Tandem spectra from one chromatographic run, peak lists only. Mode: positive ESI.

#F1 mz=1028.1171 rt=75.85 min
| 644.5885 | 5 |
| 651.5133 | 4 |
| 731.5146 | 5 |
| 866.4186 | 6 |
| 896.9852 | 5 |
| 968.3037 | 8 |
| 969.1635 | 8 |
| 970.0643 | 6 |
| 971.1500 | 5 |
| 973.0437 | 5 |
| 979.1506 | 9 |
| 984.2839 | 6 |
| 993.2057 | 13 |
| 994.1049 | 9 |
| 997.1245 | 9 |
| 1010.6589 | 12 |
| 1011.3580 | 100 |
| 1012.1899 | 93 |

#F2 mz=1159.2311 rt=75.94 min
| 106.8777 | 100 |
| 141.1323 | 83 |
| 164.0988 | 77 |
| 206.1103 | 79 |
| 315.2735 | 83 |
| 332.3896 | 73 |
| 448.8109 | 87 |
| 518.8304 | 89 |
| 527.0588 | 69 |
| 573.6824 | 76 |
| 743.7938 | 76 |
| 797.0674 | 75 |
| 858.1914 | 78 |
| 866.9603 | 71 |
| 1099.5546 | 90 |
| 1116.3688 | 77 |
| 1126.7775 | 71 |

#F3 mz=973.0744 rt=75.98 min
| 938.1952 | 6 |
| 954.9652 | 21 |
| 956.1381 | 100 |

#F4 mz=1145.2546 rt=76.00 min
| 695.9648 | 8 |
| 734.8945 | 8 |
| 847.8184 | 8 |
| 892.6477 | 24 |
| 976.4825 | 8 |
| 1004.0146 | 9 |
| 1017.7012 | 10 |
| 1085.8280 | 13 |
| 1089.0956 | 11 |
| 1090.2136 | 17 |
| 1098.1610 | 9 |
| 1106.3502 | 29 |
| 1110.1346 | 20 |
| 1117.4102 | 13 |
| 1122.7542 | 12 |
| 1127.3733 | 100 |
| 1128.2791 | 16 |
| 1129.3330 | 11 |

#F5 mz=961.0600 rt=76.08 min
| 646.8300 | 14 |
| 647.8340 | 33 |
| 648.9572 | 18 |
| 925.9326 | 21 |
| 942.1541 | 75 |
| 943.2258 | 79 |
| 944.0627 | 100 |

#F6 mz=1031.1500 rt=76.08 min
| 90.9634 | 35 |
| 115.0535 | 48 |
| 145.9875 | 44 |
| 146.8366 | 51 |
| 238.2449 | 40 |
| 346.7807 | 44 |
| 421.2564 | 35 |
| 503.2330 | 41 |
| 613.3256 | 45 |
| 932.9811 | 100 |

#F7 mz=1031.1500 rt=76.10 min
| 321.6887 | 5 |
| 606.9752 | 4 |
| 793.6155 | 5 |
| 866.2247 | 5 |
| 925.9629 | 4 |
| 929.0648 | 6 |
| 946.8389 | 6 |
| 968.3236 | 7 |
| 970.9585 | 4 |
| 971.9237 | 4 |
| 985.9993 | 5 |
| 993.3156 | 6 |
| 994.9663 | 5 |
| 1000.2317 | 6 |
| 1003.5555 | 7 |
| 1013.3247 | 54 |
| 1014.1920 | 100 |
| 1015.3073 | 5 |

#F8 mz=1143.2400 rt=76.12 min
| 657.0317 | 10 |
| 782.4808 | 11 |
| 808.5753 | 15 |
| 831.3568 | 9 |
| 873.9795 | 11 |
| 891.7916 | 47 |
| 1039.4646 | 15 |
| 1045.1920 | 10 |
| 1046.4086 | 11 |
| 1081.1429 | 13 |
| 1081.8914 | 10 |
| 1087.2456 | 9 |
| 1090.4587 | 14 |
| 1099.1021 | 9 |
| 1100.1632 | 10 |
| 1108.7510 | 37 |
| 1125.3784 | 100 |
| 1126.3666 | 27 |

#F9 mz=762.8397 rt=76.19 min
| 124.9994 | 4 |
| 184.0727 | 77 |
| 185.0763 | 7 |
| 186.0771 | 3 |
| 300.3251 | 7 |
| 338.3765 | 10 |
| 356.3875 | 100 |
| 762.8457 | 12 |

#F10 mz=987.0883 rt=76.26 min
| 687.7351 | 3 |
| 968.3190 | 5 |
| 969.3738 | 38 |
| 970.1960 | 100 |

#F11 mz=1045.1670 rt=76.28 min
| 421.5070 | 9 |
| 692.7428 | 10 |
| 695.7531 | 7 |
| 697.6077 | 7 |
| 716.6047 | 7 |
| 751.8813 | 7 |
| 775.8790 | 6 |
| 818.6219 | 6 |
| 858.9882 | 7 |
| 916.1028 | 7 |
| 956.9575 | 6 |
| 975.2040 | 10 |
| 987.1056 | 13 |
| 989.1915 | 13 |
| 1010.3054 | 19 |
| 1025.9011 | 7 |
| 1027.0469 | 49 |
| 1028.2236 | 100 |

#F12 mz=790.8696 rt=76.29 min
| 184.0727 | 39 |
| 185.0764 | 6 |
| 282.3145 | 3 |
| 300.3248 | 100 |
| 338.3765 | 18 |
| 790.8723 | 43 |

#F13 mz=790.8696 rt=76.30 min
| 300.3215 | 100 |
| 605.6273 | 17 |
| 649.6032 | 3 |
| 772.9302 | 5 |
| 773.8167 | 5 |

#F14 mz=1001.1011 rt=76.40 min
| 306.3747 | 4 |
| 645.9723 | 5 |
| 660.8107 | 6 |
| 790.6665 | 5 |
| 794.8701 | 6 |
| 826.3091 | 5 |
| 873.0696 | 5 |
| 914.7338 | 6 |
| 929.8850 | 6 |
| 940.9733 | 13 |
| 941.9323 | 15 |
| 945.2751 | 6 |
| 955.3130 | 7 |
| 957.2588 | 7 |
| 966.3123 | 18 |
| 969.2920 | 9 |
| 983.1793 | 88 |
| 984.2716 | 100 |

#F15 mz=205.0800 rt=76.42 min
| 83.1157 | 3 |
| 107.1258 | 9 |
| 123.1543 | 4 |
| 131.1752 | 5 |
| 135.0343 | 5 |
| 143.1562 | 4 |
| 145.0548 | 7 |
| 149.1011 | 76 |
| 159.1401 | 7 |
| 161.1182 | 14 |
| 163.1750 | 36 |
| 164.0668 | 8 |
| 175.2065 | 5 |
| 187.1475 | 100 |
| 188.2023 | 26 |
| 190.1370 | 6 |

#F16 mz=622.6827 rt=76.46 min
| 267.2930 | 4 |
| 562.6505 | 4 |
| 604.8002 | 100 |
| 605.7264 | 10 |

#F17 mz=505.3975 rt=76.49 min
| 123.1085 | 8 |
| 281.1007 | 16 |
| 282.0751 | 5 |
| 283.0534 | 13 |
| 411.2501 | 5 |
| 415.4810 | 6 |
| 417.0888 | 7 |
| 428.3048 | 5 |
| 433.1869 | 5 |
| 445.3546 | 16 |
| 446.4078 | 7 |
| 447.3326 | 22 |
| 463.5077 | 9 |
| 469.4789 | 9 |
| 487.4461 | 100 |
| 488.4362 | 27 |
| 495.9781 | 5 |
| 496.9504 | 22 |

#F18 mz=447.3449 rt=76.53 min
| 85.1224 | 20 |
| 99.0780 | 17 |
| 141.1000 | 68 |
| 149.0094 | 5 |
| 289.1163 | 100 |
| 289.7359 | 4 |
| 307.2486 | 32 |
| 429.4227 | 3 |
| 431.1620 | 4 |

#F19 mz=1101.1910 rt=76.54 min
| 106.8732 | 26 |
| 119.9123 | 15 |
| 125.8966 | 17 |
| 196.8600 | 18 |
| 201.1266 | 49 |
| 205.7803 | 17 |
| 277.7194 | 19 |
| 351.0917 | 16 |
| 384.6939 | 17 |
| 385.8847 | 16 |
| 400.8780 | 16 |
| 658.9057 | 17 |
| 758.7621 | 15 |
| 862.7813 | 14 |
| 880.9011 | 15 |
| 963.8556 | 17 |
| 1080.9548 | 15 |
| 1101.1912 | 100 |

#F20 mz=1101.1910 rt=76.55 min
| 1084.2528 | 100 |

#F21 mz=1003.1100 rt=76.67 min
| 96.0652 | 14 |
| 96.8608 | 17 |
| 106.8726 | 24 |
| 141.1635 | 17 |
| 184.0729 | 100 |
| 280.2447 | 17 |
| 301.0685 | 19 |
| 511.0532 | 21 |
| 644.6163 | 15 |
| 823.8492 | 19 |
| 902.2712 | 20 |
| 985.0701 | 23 |

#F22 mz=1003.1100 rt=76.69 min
| 213.1621 | 4 |
| 664.7157 | 7 |
| 684.5714 | 5 |
| 701.6661 | 8 |
| 722.9252 | 6 |
| 732.7229 | 6 |
| 905.4436 | 11 |
| 906.3326 | 8 |
| 915.2167 | 6 |
| 929.7605 | 7 |
| 942.9469 | 8 |
| 943.9784 | 5 |
| 959.3827 | 8 |
| 961.2679 | 5 |
| 966.9789 | 5 |
| 974.3038 | 6 |
| 985.1683 | 100 |
| 986.2181 | 39 |

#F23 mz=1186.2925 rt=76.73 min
| 612.6957 | 7 |
| 656.9178 | 7 |
| 837.8480 | 6 |
| 866.1598 | 9 |
| 889.9491 | 7 |
| 934.0934 | 7 |
| 965.8092 | 6 |
| 985.4198 | 7 |
| 1081.3788 | 9 |
| 1084.9763 | 7 |
| 1099.0116 | 9 |
| 1127.4561 | 10 |
| 1129.6862 | 14 |
| 1130.6847 | 13 |
| 1132.4482 | 13 |
| 1149.5779 | 10 |
| 1169.4114 | 100 |
| 1170.4385 | 13 |

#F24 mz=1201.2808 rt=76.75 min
| 512.7220 | 15 |
| 901.9417 | 16 |
| 918.5768 | 15 |
| 923.0725 | 23 |
| 923.7312 | 19 |
| 1022.3329 | 24 |
| 1116.3442 | 27 |
| 1141.2549 | 15 |
| 1142.0248 | 17 |
| 1145.6249 | 21 |
| 1148.3777 | 30 |
| 1150.9086 | 20 |
| 1162.5353 | 20 |
| 1166.2261 | 20 |
| 1169.6194 | 17 |
| 1174.5739 | 21 |
| 1183.1389 | 100 |
| 1184.2168 | 56 |

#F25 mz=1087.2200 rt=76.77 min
| 507.2265 | 3 |
| 690.9688 | 3 |
| 742.7103 | 3 |
| 788.3336 | 3 |
| 818.9027 | 4 |
| 820.8108 | 3 |
| 834.8356 | 3 |
| 835.8542 | 3 |
| 989.2629 | 5 |
| 1028.1631 | 7 |
| 1029.3674 | 3 |
| 1043.2668 | 4 |
| 1051.9958 | 8 |
| 1058.6086 | 3 |
| 1069.1619 | 20 |
| 1070.3135 | 43 |
| 1072.5707 | 5 |
| 1087.2167 | 100 |

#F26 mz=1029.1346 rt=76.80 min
| 356.3340 | 3 |
| 776.5662 | 3 |
| 957.3898 | 4 |
| 968.9446 | 6 |
| 969.7156 | 4 |
| 971.1146 | 4 |
| 999.0702 | 3 |
| 1011.1299 | 27 |
| 1012.1760 | 100 |

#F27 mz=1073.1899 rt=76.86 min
| 890.9556 | 15 |
| 910.0836 | 7 |
| 922.7572 | 13 |
| 931.7828 | 7 |
| 941.1036 | 7 |
| 951.0143 | 11 |
| 969.2991 | 7 |
| 975.2004 | 11 |
| 976.1293 | 7 |
| 985.1387 | 7 |
| 1001.3453 | 7 |
| 1012.8291 | 24 |
| 1013.5609 | 10 |
| 1015.0229 | 11 |
| 1020.3296 | 8 |
| 1054.5966 | 12 |
| 1055.4280 | 75 |
| 1056.3628 | 100 |

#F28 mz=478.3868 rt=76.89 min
| 334.3551 | 7 |
| 362.3963 | 7 |
| 371.2952 | 7 |
| 380.4427 | 9 |
| 387.4722 | 6 |
| 415.0183 | 8 |
| 418.3937 | 25 |
| 420.3721 | 16 |
| 421.2783 | 9 |
| 432.4006 | 9 |
| 437.2786 | 8 |
| 443.4576 | 11 |
| 450.4881 | 10 |
| 459.5386 | 11 |
| 460.5207 | 100 |
| 461.3007 | 58 |
| 462.2798 | 8 |
| 469.8158 | 10 |

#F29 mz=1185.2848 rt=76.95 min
| 503.7893 | 10 |
| 882.3030 | 10 |
| 922.4510 | 10 |
| 995.9827 | 10 |
| 1042.2428 | 12 |
| 1049.3927 | 9 |
| 1056.1431 | 13 |
| 1087.2861 | 11 |
| 1109.3141 | 18 |
| 1123.6576 | 19 |
| 1125.3917 | 11 |
| 1140.8470 | 12 |
| 1149.1963 | 10 |
| 1150.5288 | 28 |
| 1158.0444 | 11 |
| 1163.6936 | 19 |
| 1167.3817 | 100 |
| 1168.2760 | 45 |

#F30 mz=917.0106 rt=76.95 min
| 282.3145 | 1 |
| 296.3301 | 3 |
| 300.3249 | 12 |
| 328.3568 | 1 |
| 338.3766 | 3 |
| 352.3922 | 6 |
| 356.3875 | 24 |
| 898.9999 | 4 |
| 917.0116 | 100 |

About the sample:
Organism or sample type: Homo sapiens
MS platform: LTQ Orbitrap Velos
Study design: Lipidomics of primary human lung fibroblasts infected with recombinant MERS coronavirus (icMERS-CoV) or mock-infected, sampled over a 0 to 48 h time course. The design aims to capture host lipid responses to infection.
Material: primary lung fibroblasts
Treatment: mock infection (control)
Method: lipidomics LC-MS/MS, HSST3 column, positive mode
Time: 36 h
Data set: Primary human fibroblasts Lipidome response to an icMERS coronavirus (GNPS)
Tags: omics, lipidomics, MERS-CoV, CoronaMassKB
